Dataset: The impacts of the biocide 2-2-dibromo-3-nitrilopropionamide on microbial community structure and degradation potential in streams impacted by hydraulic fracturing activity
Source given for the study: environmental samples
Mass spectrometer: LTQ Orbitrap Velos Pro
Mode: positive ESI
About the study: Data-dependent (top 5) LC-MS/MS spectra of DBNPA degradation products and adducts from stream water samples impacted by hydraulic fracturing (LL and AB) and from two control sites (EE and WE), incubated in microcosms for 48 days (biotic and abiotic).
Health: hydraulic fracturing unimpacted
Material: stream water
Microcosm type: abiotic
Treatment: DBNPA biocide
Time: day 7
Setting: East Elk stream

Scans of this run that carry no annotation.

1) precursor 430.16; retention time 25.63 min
[385.103 100], [320.919 59], [318.922 28], [385.207 12], [412.244 11], [208.953 9], [413.076 8], [319.925 8], [368.076 8], [342.019 8], [210.951 4], [384.766 4], [413.229 3], [315.057 3], [203.998 3], [322.030 3], [345.833 3], [180.876 3], [214.189 3], [372.258 3], [357.942 3], [139.895 3]

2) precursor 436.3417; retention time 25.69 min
[337.232 100], [418.326 54], [336.228 53], [226.192 44], [391.284 37], [227.195 36], [210.149 17], [209.165 16], [210.168 13], [211.152 11], [337.973 10], [229.163 7], [375.837 6], [394.461 6], [331.918 5], [414.511 5], [322.914 5], [324.914 5], [371.990 5], [374.436 4], [148.980 4], [321.195 4]

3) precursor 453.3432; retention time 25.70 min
[436.336 100], [435.333 74], [209.165 27], [336.228 16], [226.191 8], [337.232 6], [210.168 5], [210.149 5], [453.344 5], [417.322 4], [418.326 2]

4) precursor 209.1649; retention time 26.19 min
[139.087 100], [100.112 92], [127.087 66], [209.165 58], [110.060 11], [192.138 9], [96.081 5], [82.065 3], [98.097 3], [190.933 3], [83.086 2], [122.060 2], [84.081 2]

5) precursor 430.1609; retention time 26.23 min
[385.103 100], [320.919 59], [318.922 33], [413.078 11], [208.953 10], [368.077 9], [319.926 8], [385.208 6], [342.017 6], [210.950 5], [360.029 4], [414.314 3], [279.277 3], [336.030 3], [181.886 3], [424.950 3], [287.779 3], [311.708 2], [325.159 2], [372.323 2], [106.065 2], [408.354 2]

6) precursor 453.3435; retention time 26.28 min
[436.336 100], [435.333 75], [209.165 28], [336.228 17], [226.191 9], [337.232 7], [210.149 6], [210.168 5], [453.343 5], [417.323 4], [418.326 3], [326.280 2]

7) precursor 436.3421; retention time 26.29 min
[337.231 100], [336.228 57], [418.325 42], [226.191 42], [227.195 26], [209.165 22], [210.149 18], [210.168 14], [391.284 13], [324.914 7], [211.152 6], [417.324 6], [322.916 5], [323.919 4], [238.011 3], [272.751 3], [360.926 3], [174.179 3], [384.357 3], [236.937 3], [294.285 3], [311.938 3]

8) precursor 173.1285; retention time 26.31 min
[155.070 100], [111.044 27], [155.118 23], [114.091 13], [142.967 10], [86.084 9], [126.972 8], [156.101 6], [77.893 5], [127.905 5], [82.054 5], [122.121 4], [85.034 4], [167.873 4], [126.103 4]

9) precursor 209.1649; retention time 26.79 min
[139.087 100], [100.112 85], [127.087 62], [209.165 58], [110.060 10], [192.138 9], [96.081 6], [83.085 4], [190.933 4], [98.096 3], [84.081 3], [82.065 2]

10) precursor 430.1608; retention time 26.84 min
[385.103 100], [320.919 49], [318.922 29], [413.077 11], [208.953 10], [368.077 8], [319.925 7], [342.018 7], [210.950 7], [385.207 5], [341.018 4], [360.030 3], [412.069 3], [384.767 3], [331.795 3], [420.404 2], [247.780 2]

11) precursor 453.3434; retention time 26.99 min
[435.333 100], [436.336 63], [209.165 36], [336.228 22], [226.191 11], [210.149 7], [453.344 6], [417.322 5], [337.231 5], [210.168 5], [326.280 3], [343.307 2]

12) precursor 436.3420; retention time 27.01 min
[337.232 100], [336.228 76], [226.191 49], [418.326 45], [227.195 27], [210.149 18], [209.165 18], [417.323 15], [210.168 12], [391.285 11], [211.152 10], [228.159 4], [322.914 4], [335.244 3], [324.911 3], [326.280 3], [120.024 2], [128.993 2], [182.154 2], [375.839 2], [421.241 2], [325.224 2]

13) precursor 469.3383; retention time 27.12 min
[452.332 100], [451.328 17], [453.343 12], [434.321 10], [243.170 6], [226.144 5], [209.165 5], [469.338 5], [343.307 5], [353.207 5], [435.333 5], [433.317 4], [337.212 3], [336.228 2], [354.211 2], [210.149 2], [244.202 2]

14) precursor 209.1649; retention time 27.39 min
[139.087 100], [100.112 95], [127.087 69], [209.165 54], [110.060 11], [192.138 7], [83.086 4], [96.081 4], [82.065 4], [122.060 3], [98.096 3], [190.933 3], [84.081 3]

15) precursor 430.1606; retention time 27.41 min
[385.103 100], [320.919 44], [318.922 19], [413.077 10], [368.077 9], [208.953 9], [342.017 7], [385.207 6], [319.926 6], [210.950 4], [367.091 3], [359.078 3], [134.846 3], [304.186 2], [411.336 2], [404.166 2], [354.010 2], [272.163 2]

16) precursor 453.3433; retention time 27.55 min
[435.333 100], [436.336 64], [209.165 38], [336.228 23], [226.191 12], [210.149 7], [337.232 7], [453.344 6], [210.168 5], [417.322 5], [326.280 2], [343.307 2], [228.160 2], [418.326 2], [335.244 2]

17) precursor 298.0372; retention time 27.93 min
[298.037 100], [175.087 6], [216.113 5], [176.094 4], [257.010 3], [159.068 2], [161.071 2], [253.165 2], [171.113 2], [217.116 2], [242.163 1], [223.143 1], [279.207 1], [196.157 1], [224.152 1], [239.984 1], [126.091 1], [241.986 1], [216.856 1], [283.325 1], [252.828 1], [261.243 1]

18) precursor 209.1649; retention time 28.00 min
[139.087 100], [100.112 89], [127.087 68], [209.165 53], [110.060 10], [192.138 10], [96.081 5], [83.085 4], [82.065 3], [122.060 3], [98.096 3], [84.081 2]

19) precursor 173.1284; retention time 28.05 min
[155.070 100], [155.118 27], [111.044 21], [86.084 13], [114.091 11], [126.971 9], [156.102 8], [97.087 6], [144.097 6], [166.121 6], [97.881 6], [76.988 5], [123.131 5], [138.093 5], [69.969 5], [58.907 5]

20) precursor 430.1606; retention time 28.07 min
[385.103 100], [320.919 45], [318.922 26], [413.076 10], [368.076 10], [208.953 6], [210.950 5], [319.926 5], [342.019 4], [385.205 3], [365.837 2], [341.019 2], [381.098 2], [201.094 2], [159.855 2], [248.182 2], [285.218 2], [139.097 2], [180.923 2], [383.329 2], [266.061 2]

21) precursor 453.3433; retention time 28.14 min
[435.333 100], [436.336 71], [209.165 33], [336.228 22], [226.191 10], [210.149 8], [337.232 7], [453.344 6], [417.322 5], [210.168 5], [326.280 3], [335.244 2], [343.307 2]

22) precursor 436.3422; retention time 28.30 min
[337.232 100], [336.228 58], [418.326 45], [226.191 42], [227.195 26], [209.165 21], [210.149 11], [417.322 11], [210.168 10], [391.286 5], [211.152 5], [310.258 4], [335.244 3], [392.837 3], [324.913 3], [401.970 3], [337.877 2], [160.200 2], [126.098 2]

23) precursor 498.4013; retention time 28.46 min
[498.402 100], [481.375 38], [371.339 24], [463.366 18], [480.393 17], [210.149 8], [237.196 7], [337.212 7], [482.376 6], [453.344 6], [255.207 6], [336.229 5], [244.203 5], [254.224 4], [209.165 4], [409.023 4], [354.241 4], [238.181 3], [386.008 3], [364.261 3], [464.365 3], [385.946 3]

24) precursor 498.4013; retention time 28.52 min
[481.303 100], [482.379 45], [498.402 41], [481.395 34], [464.369 25], [372.344 23], [337.212 23], [443.287 14], [481.737 14], [411.168 12], [210.149 12], [456.275 12], [370.234 10], [391.460 10], [246.930 9], [150.887 8], [353.041 8], [305.258 8], [200.104 8], [307.780 8], [333.910 8], [144.964 7]

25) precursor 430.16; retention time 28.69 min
[385.103 100], [412.244 31], [320.919 24], [318.922 13], [368.076 10], [413.076 9], [208.953 7], [385.206 6], [323.197 5], [341.207 5], [342.019 3], [319.925 3], [210.950 3], [360.029 2], [236.230 2]

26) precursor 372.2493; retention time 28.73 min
[354.239 100], [355.223 85], [337.212 76], [336.228 9], [245.186 8], [227.175 7], [228.159 3], [210.149 2], [244.202 2]

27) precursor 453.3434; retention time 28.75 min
[435.333 100], [436.336 35], [209.165 33], [336.228 22], [226.191 10], [210.149 7], [453.344 7], [417.323 5], [210.168 3], [337.231 3], [326.280 2], [343.307 2]

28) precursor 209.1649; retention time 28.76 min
[139.087 100], [100.112 91], [127.087 61], [209.165 54], [110.060 11], [192.138 9], [83.085 6], [96.081 6], [82.065 4], [122.060 3], [84.081 3], [98.096 3]

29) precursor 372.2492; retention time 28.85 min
[355.242 100], [356.226 85], [338.216 41], [354.239 14], [337.213 8], [337.231 5], [246.190 4], [227.176 3], [228.179 2], [336.267 2], [245.187 2], [354.276 2]

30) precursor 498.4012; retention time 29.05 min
[498.402 100], [481.375 44], [371.339 26], [463.365 20], [480.392 18], [210.149 10], [336.228 10], [254.223 6], [453.344 6], [337.213 5], [482.380 5], [255.208 5], [364.260 5], [409.026 5], [354.241 5], [354.310 4], [244.203 3], [464.371 3], [494.884 2], [175.177 2], [154.914 2], [180.166 2]

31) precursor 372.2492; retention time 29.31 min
[354.239 100], [355.223 87], [337.212 85], [336.228 10], [245.186 9], [227.175 7], [372.249 7], [210.149 4], [228.159 3], [244.202 2]

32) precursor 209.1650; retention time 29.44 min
[139.087 100], [100.112 85], [127.087 60], [209.165 57], [110.060 9], [192.138 8], [96.081 5], [83.085 4], [122.060 2], [84.081 2]

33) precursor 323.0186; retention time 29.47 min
[304.024 100], [323.019 55], [305.028 27], [295.024 10], [251.034 7]

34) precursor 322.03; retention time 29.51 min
[304.024 100], [322.035 14], [303.040 3]

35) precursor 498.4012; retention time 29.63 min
[498.403 100], [481.376 36], [371.339 24], [480.392 16], [463.365 14], [210.150 12], [453.346 11], [337.213 11], [482.381 8], [441.317 8], [409.024 7], [354.311 6], [209.166 5], [336.226 5], [237.196 4], [480.292 4], [255.208 4], [364.260 4], [244.203 4], [227.177 4], [440.315 3], [479.742 3]

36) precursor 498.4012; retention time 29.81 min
[481.302 100], [482.285 59], [354.239 38], [216.123 31], [370.233 28], [498.401 28], [482.378 24], [240.171 20], [324.217 18], [481.732 17], [481.338 16], [464.367 13], [298.202 13], [481.373 13], [242.139 11], [372.341 11], [202.107 11], [411.166 10], [481.400 9], [436.280 9], [371.340 8], [337.212 8]

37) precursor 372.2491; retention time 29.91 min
[354.239 100], [355.223 80], [337.212 51], [336.228 7], [245.186 6], [227.175 4], [354.201 3], [244.202 2]

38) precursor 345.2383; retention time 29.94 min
[327.228 100], [214.144 78], [242.139 42], [309.217 14], [114.091 14], [196.133 12], [195.149 5], [224.128 5], [327.190 3]

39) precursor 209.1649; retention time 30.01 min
[139.087 100], [100.112 80], [127.087 59], [209.165 53], [110.060 10], [192.138 8], [96.081 5], [83.085 4], [84.081 3], [82.065 3], [190.933 2]

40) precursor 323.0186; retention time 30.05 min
[304.024 100], [323.019 58], [305.028 25], [295.024 10], [251.034 8]

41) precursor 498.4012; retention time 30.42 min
[481.301 100], [354.238 19], [482.283 13], [370.233 11], [481.735 11], [372.277 10], [411.167 10], [455.321 9], [339.279 8], [216.123 8], [279.251 7], [454.302 7], [329.197 7], [407.366 7], [182.117 7], [314.129 6], [396.453 6], [370.719 6], [344.307 6], [156.137 6], [196.156 6], [477.433 6]

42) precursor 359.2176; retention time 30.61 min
[242.139 100], [228.123 28], [114.091 27], [341.207 24], [224.128 14], [210.113 4], [192.102 2]

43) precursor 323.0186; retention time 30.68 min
[304.024 100], [323.019 69], [305.028 20], [295.024 9], [251.034 7]

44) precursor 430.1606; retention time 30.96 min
[385.103 100], [412.244 17], [368.076 11], [413.076 7], [355.223 7], [320.919 5], [318.923 4], [337.212 3], [342.020 2]

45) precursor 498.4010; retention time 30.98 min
[481.302 100], [482.286 73], [354.239 40], [371.265 22], [464.276 19], [372.249 16], [337.212 11], [244.202 10], [355.223 5], [336.228 5], [463.292 2]

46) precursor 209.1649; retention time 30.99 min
[139.087 100], [100.112 89], [127.087 64], [209.165 56], [110.060 10], [192.138 10], [96.081 5], [83.085 5], [84.081 3], [82.065 3], [98.096 2]

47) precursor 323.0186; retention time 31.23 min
[304.024 100], [323.019 74], [305.028 21], [295.024 11], [251.034 9]

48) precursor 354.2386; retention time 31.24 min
[337.212 100], [336.228 46], [210.149 17], [227.175 7], [209.165 5], [228.159 4]

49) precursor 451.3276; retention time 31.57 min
[355.242 100], [354.239 46], [337.212 34], [338.216 33], [451.328 23], [434.321 22], [210.149 13], [433.317 11], [207.149 9], [336.228 8], [209.165 8], [435.305 6], [211.152 6], [227.176 5], [435.330 4], [424.317 4], [325.268 3], [324.265 3], [208.152 3], [190.123 2], [210.169 2]

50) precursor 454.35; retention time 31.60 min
[435.333 100], [454.346 71], [209.165 22], [336.228 19], [436.337 12], [226.191 9], [210.149 6], [417.323 5], [326.280 3], [343.307 2]

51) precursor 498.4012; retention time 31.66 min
[481.358 100], [471.374 89], [454.347 68], [482.342 34], [453.364 29], [481.302 29], [436.337 19], [482.286 17], [337.213 16], [338.216 15], [354.239 14], [355.242 10], [255.171 8], [372.306 7], [470.371 7], [256.174 6], [210.149 6], [209.165 6], [244.202 5], [480.354 5], [336.229 4], [355.280 4]

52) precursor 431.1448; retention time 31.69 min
[386.087 100], [385.243 64], [386.247 21], [413.077 19], [412.281 17], [320.919 16], [318.922 7], [413.284 5], [395.066 3], [208.953 3]

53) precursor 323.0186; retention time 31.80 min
[323.019 100], [304.024 95], [305.028 19], [295.024 15], [251.034 11]

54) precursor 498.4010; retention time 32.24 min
[481.302 100], [372.250 35], [482.285 30], [481.377 26], [241.155 25], [354.239 24], [371.338 20], [454.346 19], [337.211 16], [455.324 11], [355.221 11], [409.972 11], [255.206 11], [481.735 10], [371.265 8], [295.149 7], [139.935 7], [241.297 6], [194.040 6], [359.237 5], [133.870 5], [159.122 5]

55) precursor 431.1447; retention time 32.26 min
[386.087 100], [385.243 74], [386.247 27], [413.077 24], [320.919 21], [318.922 11], [412.281 6], [208.953 4], [395.065 3], [413.284 3], [147.102 2]

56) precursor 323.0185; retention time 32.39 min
[304.024 100], [323.019 99], [305.027 17], [295.024 12], [251.034 10]

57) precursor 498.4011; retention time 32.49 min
[480.326 100], [453.343 17], [481.338 8], [337.212 6], [481.374 5], [470.368 4], [498.402 4], [371.340 4], [212.864 4], [447.935 3], [428.368 3], [135.898 3], [192.216 3], [395.850 3], [473.293 3], [299.744 3], [234.023 3], [465.053 3], [165.192 2], [289.744 2]

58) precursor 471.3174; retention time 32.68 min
[453.344 100], [338.215 61], [454.347 51], [337.212 47], [455.294 46], [454.310 44], [356.226 43], [355.242 43], [435.333 31], [343.307 21], [209.165 19], [210.149 19], [436.337 17], [336.228 15], [354.239 14], [245.186 14], [345.258 12], [227.175 10], [437.284 9], [244.202 9], [245.206 8], [344.310 6]

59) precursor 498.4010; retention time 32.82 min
[481.303 100], [371.265 35], [482.286 22], [337.213 16], [481.375 14], [454.347 13], [354.239 13], [371.339 13], [409.973 13], [355.223 13], [255.207 11], [463.290 10], [481.964 9], [210.149 8], [455.029 7], [372.251 7], [481.733 7], [480.988 7], [298.823 7], [223.196 7], [394.863 6], [241.154 6]

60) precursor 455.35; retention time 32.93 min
[436.337 100], [437.339 63], [455.350 27], [210.168 26], [209.165 25], [337.232 22], [227.195 8], [336.228 7], [418.326 6], [338.234 6], [226.191 6], [210.149 5], [211.152 5], [435.332 3], [419.329 3], [327.284 2], [344.310 2], [211.171 2]

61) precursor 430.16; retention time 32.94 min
[385.103 100], [385.243 73], [413.077 24], [320.919 13], [412.280 9], [368.077 8], [342.018 5], [318.922 4], [208.953 4], [297.191 3], [147.102 3], [279.030 3], [385.207 2], [386.267 2], [319.924 2], [395.066 2]

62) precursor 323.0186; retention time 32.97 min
[323.019 100], [304.024 89], [305.027 14], [295.024 12], [251.034 10]

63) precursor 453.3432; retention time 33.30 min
[435.336 100], [453.346 80], [436.339 31], [209.166 19], [336.231 19], [226.193 10], [210.150 6], [417.326 4], [343.309 3], [337.234 2]
